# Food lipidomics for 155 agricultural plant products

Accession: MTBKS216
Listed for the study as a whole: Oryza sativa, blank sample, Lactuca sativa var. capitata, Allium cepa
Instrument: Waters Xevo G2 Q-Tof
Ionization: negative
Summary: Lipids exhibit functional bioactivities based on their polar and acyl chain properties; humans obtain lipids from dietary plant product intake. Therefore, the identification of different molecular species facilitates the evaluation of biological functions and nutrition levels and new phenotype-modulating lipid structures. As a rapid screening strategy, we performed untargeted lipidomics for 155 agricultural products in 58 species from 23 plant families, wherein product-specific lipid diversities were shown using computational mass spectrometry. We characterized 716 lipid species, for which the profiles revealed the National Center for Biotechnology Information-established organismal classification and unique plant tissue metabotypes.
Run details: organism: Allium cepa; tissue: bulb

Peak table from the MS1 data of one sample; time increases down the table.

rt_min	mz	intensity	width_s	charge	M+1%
7.43	255.823	2.9e2	2	-	-
7.44	219.843	5.8e2	2	-	-
7.44	144.879	4.6e2	4	-	-
7.44	695.461	5.1e2	2	-	-
7.44	261.886	3.1e2	3	-	-
7.44	144.922	1.8e2	3	-	-
7.44	789.402	2.2e2	1	-	-
7.44	257.820	1.8e2	4	-	-
7.45	692.440	2.1e2	3	-	-
7.45	134.037	1.9e2	3	-	-
7.46	670.575	4.5e2	2	-	-
7.46	226.896	2.3e2	2	-	-
7.46	101.931	1.8e2	7	-	-
7.46	870.610	3.6e2	2	-	-
7.47	144.884	4.5e2	5	-	-
7.47	644.570	4.2e2	2	-	-
7.47	672.463	4.3e2	4	-	-
7.47	221.841	3.7e2	2	-	-
7.47	148.049	1.9e2	2	-	-
7.47	627.574	2.8e2	2	-	-
7.48	1102.882	2.9e2	1	1	74
7.49	127.052	3.8e2	2	-	-
7.49	199.812	2.9e2	2	-	-
7.50	695.461	5.6e2	1	-	-
7.50	123.054	1.8e2	4	-	-
7.50	691.425	4.5e2	2	-	-
7.50	803.558	1.9e2	2	-	-
7.50	644.570	3.8e2	1	-	-
7.51	1188.853	2.4e2	1	-	-
7.51	769.438	2.6e2	2	-	-
7.52	322.712	4.0e2	2	-	-
7.52	1447.938	2.6e2	2	-	-
7.52	102.933	2.5e2	4	-	-
7.52	148.055	3.1e2	2	-	-
7.53	673.472	2.7e2	3	-	-
7.53	601.552	2.3e2	2	-	-
7.53	1191.808	2.0e2	2	-	-
7.53	200.860	3.7e2	3	-	-
7.53	1189.852	3.5e2	2	-	-
7.54	1188.821	4.6e2	4	-	-
7.54	693.460	4.8e2	2	-	-
7.54	1450.979	3.8e2	2	-	-
7.54	139.006	2.2e2	3	-	-
7.55	162.841	4.8e2	1	-	-
7.55	839.473	4.2e2	2	-	-
7.55	943.751	3.6e2	3	-	-
7.55	1093.899	2.9e2	1	-	-
7.55	142.883	4.8e2	3	-	-
7.55	221.841	4.5e2	2	-	-
7.55	485.279	1.8e2	2	-	-
7.55	672.474	3.3e2	2	-	-
7.55	673.486	2.1e2	2	-	-
7.56	871.641	2.4e2	2	-	-
7.56	1159.875	2.1e2	2	-	-
7.56	1447.952	3.3e2	1	-	-
7.56	124.050	2.4e2	3	-	-
7.56	107.024	2.0e2	3	-	-
7.56	1210.813	1.9e2	2	-	-
7.56	767.414	1.8e2	3	-	-
7.57	159.976	5.1e2	1	-	-
7.57	257.818	2.7e2	3	-	-
7.57	134.038	2.3e2	1	-	-
7.57	1192.810	1.8e2	3	-	-
7.57	322.706	1.9e2	2	-	-
7.57	137.037	2.2e2	4	-	-
7.58	1093.880	4.0e2	3	-	-
7.58	136.054	2.2e2	3	-	-
7.59	693.447	5.4e2	5	1	36
7.59	870.631	3.8e2	3	-	-
7.59	124.053	2.8e2	4	-	-
7.59	1078.873	2.7e2	3	-	-
7.60	1450.968	3.2e2	1	-	-
7.60	144.887	2.4e2	2	-	-
7.60	195.814	5.2e2	3	-	-
7.60	320.718	3.8e2	5	-	-
7.60	187.941	1.8e2	3	-	-
7.61	106.041	2.7e2	2	-	-
7.61	148.050	1.8e2	6	-	-
7.61	699.498	2.4e2	2	-	-
7.61	137.008	2.9e2	1	-	-
7.61	255.828	2.5e2	4	-	-
7.61	1079.890	1.8e2	2	-	-
7.62	123.052	2.7e2	1	-	-
7.62	221.846	3.6e2	4	-	-
7.62	318.717	3.0e2	2	-	-
7.63	691.434	5.3e2	4	-	-
7.63	754.429	2.1e2	2	-	-
7.63	697.475	3.1e2	5	-	-
7.63	160.842	2.0e2	2	-	-
7.64	144.880	5.1e2	2	-	-
7.64	769.419	4.0e2	2	-	-
7.64	127.050	3.2e2	2	-	-
7.64	767.415	1.9e2	1	-	-
7.64	695.451	4.1e2	2	-	-
7.65	261.887	1.8e2	2	-	-
7.65	221.841	3.9e2	2	-	-
7.66	1448.953	2.4e2	4	-	-
7.66	692.427	2.0e2	2	-	-
7.66	871.632	2.7e2	1	-	-
7.66	670.449	5.2e2	1	-	-
7.66	1067.873	2.4e2	2	-	-
7.67	134.038	2.6e2	2	-	-
7.67	1450.974	2.1e2	2	-	-
7.68	286.760	3.3e2	2	-	-
7.69	106.043	3.2e2	2	-	-
7.69	693.453	3.5e2	1	-	-
7.69	842.591	2.3e2	1	-	-
7.69	216.910	2.3e2	2	-	-
7.69	160.839	1.8e2	2	-	-
7.70	197.812	6.7e2	4	-	-
7.70	187.944	5.7e2	3	-	-
7.70	137.031	3.3e2	1	-	-
7.70	123.056	3.2e2	4	-	-
7.70	692.436	3.2e2	3	-	-
7.70	672.458	2.4e2	3	-	-
7.70	1118.890	4.0e2	1	-	-
7.70	257.817	3.8e2	3	-	-
7.70	127.950	2.8e2	1	-	-
7.71	696.470	5.9e2	1	-	-
7.71	320.714	4.4e2	4	-	-
7.71	101.934	2.4e2	1	-	-
7.71	127.055	1.8e2	3	-	-
7.71	144.882	4.0e2	2	-	-
7.71	199.807	3.6e2	2	-	-
7.71	1104.876	3.3e2	2	-	-
7.71	124.051	2.6e2	1	-	-
7.72	255.816	3.0e2	2	-	-
7.72	119.943	1.9e2	1	-	-
7.73	1447.937	3.3e2	1	-	-
7.73	696.471	2.4e2	1	-	-
7.74	694.453	2.6e2	5	-	-
7.74	187.940	2.3e2	2	-	-
7.75	102.936	2.9e2	1	-	-
7.75	297.870	2.1e2	2	-	-
7.75	159.978	1.9e2	1	-	-
7.75	854.478	3.7e2	1	-	-
7.75	1105.890	2.4e2	2	-	-
7.76	123.060	3.1e2	1	-	-
7.76	696.471	2.2e2	2	-	-
7.76	153.866	2.1e2	2	-	-
7.76	862.670	4.0e2	2	-	-
7.76	957.771	3.6e2	3	1	62
7.77	142.884	3.6e2	3	-	-
7.77	1449.997	2.9e2	2	-	-
7.77	219.847	3.9e2	9	-	-
7.78	124.056	2.4e2	2	-	-
7.78	160.849	1.8e2	3	-	-
7.78	854.500	5.3e2	2	-	-
7.78	286.753	2.5e2	2	-	-
7.78	1160.869	1.8e2	2	-	-
7.79	673.471	1.8e2	2	-	-
7.79	862.686	3.9e2	3	1	61
7.79	167.882	1.9e2	1	-	-
7.79	1090.886	1.8e2	2	-	-
7.79	144.881	5.3e2	1	-	-
7.79	615.503	4.0e2	4	-	-
7.79	692.435	3.1e2	5	-	-
7.80	324.715	3.1e2	4	-	-
7.80	309.075	2.3e2	1	-	-
7.81	691.433	6.5e2	6	-	-
7.81	257.817	2.6e2	3	-	-
7.81	320.716	4.4e2	3	-	-
7.81	1095.908	3.9e2	2	-	-
7.81	672.471	2.8e2	3	-	-
7.81	535.546	4.0e2	1	-	-
7.81	106.042	2.7e2	2	-	-
7.82	187.938	4.6e2	1	-	-
7.83	221.847	3.4e2	2	-	-
7.83	318.716	2.3e2	4	-	-
7.83	142.883	5.2e2	2	-	-
7.84	693.455	6.0e2	4	-	-
7.84	123.056	4.3e2	2	-	-
7.84	121.038	2.0e2	3	-	-
7.84	139.007	1.8e2	1	-	-
7.84	697.483	1.8e2	2	-	-
7.84	144.884	4.5e2	2	-	-
7.85	322.713	3.8e2	2	-	-
7.85	106.041	2.4e2	2	-	-
7.85	562.570	2.0e2	1	-	-
7.86	255.821	1.8e2	2	-	-
7.87	109.044	6.0e2	2	-	-
7.87	485.280	2.8e2	5	-	-
7.88	1216.849	2.3e2	2	-	-
7.88	695.460	4.6e2	5	1	45
7.88	672.466	3.5e2	4	-	-
7.88	148.052	2.9e2	3	-	-
7.88	221.844	2.9e2	3	-	-
7.89	199.806	3.2e2	5	-	-
7.90	670.453	5.2e2	3	-	-
7.90	694.451	3.0e2	4	-	-
7.90	853.507	3.7e2	3	-	-
7.91	139.008	3.1e2	1	-	-
7.91	870.628	2.2e2	2	-	-
7.91	187.940	3.0e2	1	-	-
7.91	673.475	2.4e2	2	-	-
7.91	110.042	2.4e2	2	-	-
7.91	692.432	5.1e2	1	-	-
7.92	144.882	4.1e2	13	-	-
7.92	136.052	2.7e2	2	-	-
7.92	322.715	3.0e2	2	-	-
